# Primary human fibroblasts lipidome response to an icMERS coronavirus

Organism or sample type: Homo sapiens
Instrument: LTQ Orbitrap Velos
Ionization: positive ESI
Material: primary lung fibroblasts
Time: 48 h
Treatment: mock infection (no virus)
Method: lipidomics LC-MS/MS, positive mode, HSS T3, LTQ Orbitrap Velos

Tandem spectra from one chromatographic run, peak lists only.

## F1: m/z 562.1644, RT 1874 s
562.1631,15
517.3334,11
516.3349,10
461.2729,26
460.2684,27
459.2632,6
405.2078,16
404.2051,24
403.2022,10
379.2971,6
362.2874,18
361.2847,100
274.2131,5
270.2422,5

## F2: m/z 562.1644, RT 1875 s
545.4531,4
544.5276,7
543.6403,8
517.4321,100
516.4478,75
515.5457,12
362.4111,11
361.4098,48

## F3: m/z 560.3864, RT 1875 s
515.3278,70
459.2658,100
403.2033,47

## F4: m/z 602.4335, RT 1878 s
594.0618,24
585.6031,33
584.5625,100
567.4706,7
556.6228,7
555.4095,54
545.2951,7
544.2866,11
543.2798,14
542.4313,22
528.3126,8
517.0139,9
515.1434,68
472.9264,9
467.1189,7
459.2980,8
401.1900,7
228.0161,11

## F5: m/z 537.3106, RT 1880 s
521.1039,8
520.2349,100
519.5222,96
505.0104,4
504.1720,52
502.8724,7
493.1634,8
481.4432,7
479.3642,13
478.5534,5
477.3462,14
473.8042,7
452.2113,15
415.2523,9
339.2598,8
298.9600,6
297.1963,7
281.1271,15

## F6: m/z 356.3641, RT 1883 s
346.7515,4
339.2974,44
338.4024,100
320.1534,9
314.0508,12
312.3061,9
300.3021,44
297.9532,3
297.1129,8
296.3488,17
275.1159,16
272.0345,6
268.1536,6
236.1850,5
231.1875,8
214.0121,3
104.0848,7
90.0436,33

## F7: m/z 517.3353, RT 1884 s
517.3336,6
461.2718,39
460.2685,9
405.2094,100
404.2062,57
403.2033,9
349.1464,17
348.1443,16
347.1407,5

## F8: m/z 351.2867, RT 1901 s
333.3717,100
323.1213,8
315.3576,29
309.2794,12
307.3297,7
295.2285,7
293.2704,12
291.2163,9
275.2854,10
249.3096,12
226.0170,6
225.2835,7
183.1978,8
165.1629,13
137.0544,9
123.0690,24
109.0795,11
97.0933,7

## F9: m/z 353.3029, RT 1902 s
336.4176,100
297.3083,35
293.2407,43
291.3369,21
269.1666,27
265.1802,23
235.2129,27
233.2714,31
191.0993,58
177.1739,34
163.1081,21
151.0736,30
149.1660,48
137.1673,26
125.1473,31
123.1591,26
109.0364,35
95.1185,47

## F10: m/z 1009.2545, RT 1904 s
992.7239,73
991.5562,26
951.5682,40
950.8641,21
949.6831,28
937.0114,26
924.5522,100
921.6088,19
889.7718,32
867.1012,27
859.4137,39
845.8509,23
797.9498,32
753.0154,28
742.5932,23
725.4100,43
724.7130,40
629.5737,31

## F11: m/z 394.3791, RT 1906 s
377.3987,97
376.3850,100
366.3811,10
350.3505,17
349.3755,11
339.2206,10
338.3778,12
337.4005,14
334.3280,10
331.1767,13
299.2178,9
282.2647,34
263.1941,14
152.0695,13
151.0456,11
150.0804,13
149.0014,17
113.1233,9

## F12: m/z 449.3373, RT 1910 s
432.4593,17
431.4545,100
430.3921,10
421.4470,11
408.3313,14
404.2209,10
403.4267,14
391.3829,21
389.4412,14
376.4342,9
375.4095,6
373.2932,11
371.2386,6
365.4494,8
363.4415,9
329.3330,11
211.1209,8
165.0286,10
